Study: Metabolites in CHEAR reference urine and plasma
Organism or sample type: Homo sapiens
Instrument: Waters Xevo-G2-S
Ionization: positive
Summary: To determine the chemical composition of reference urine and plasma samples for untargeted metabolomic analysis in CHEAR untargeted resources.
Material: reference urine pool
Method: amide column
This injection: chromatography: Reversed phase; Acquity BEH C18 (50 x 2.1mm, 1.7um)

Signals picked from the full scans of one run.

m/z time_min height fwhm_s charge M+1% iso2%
374.863 3.90 4.9e2 7 - - -
594.805 3.90 4.8e2 9 - - -
436.854 3.90 4.6e2 5 - - -
322.894 3.90 4.5e2 10 - - -
265.116 3.90 4.3e2 6 - - -
236.996 3.92 6.6e2 8 - - -
248.893 3.92 5.8e2 14 - - -
352.902 3.92 3.1e2 10 - - -
365.125 3.94 1.3e3 5 - - -
180.898 3.94 7.4e2 12 - - -
278.917 3.94 6.7e2 6 - - -
242.929 3.94 6.0e2 11 - - -
368.849 3.94 3.5e2 10 - - -
229.142 3.95 8.4e2 13 - - -
177.132 3.95 6.8e2 8 - - -
136.049 3.95 6.0e2 18 - - -
360.976 3.97 9.9e2 6 - - -
313.089 3.97 9.8e2 10 - - -
349.176 3.97 5.1e2 8 - - -
285.984 3.97 4.3e2 8 - - -
551.359 3.97 3.5e2 8 - - -
131.160 3.97 3.0e2 5 - - -
150.016 3.99 1.1e3 6 - - -
162.113 4.00 4.7e2 12 - - -
280.092 4.00 4.5e2 4 - - -
284.872 4.00 3.6e2 14 - - -
389.143 4.02 7.1e2 9 - - -
404.842 4.02 6.2e2 20 - - -
496.920 4.02 5.3e2 5 - - -
749.482 4.02 3.0e2 6 - - -
148.098 4.02 2.9e2 9 - - -
94.064 4.02 2.7e2 5 - - -
699.418 4.02 2.3e2 7 - - -
284.888 4.04 9.6e2 12 - - -
411.114 4.04 8.7e2 10 - - -
389.126 4.04 6.6e2 8 - - -
229.131 4.04 6.4e2 9 - - -
409.184 4.04 4.7e2 8 - - -
365.143 4.04 4.4e2 12 - - -
103.957 4.04 4.2e2 14 - - -
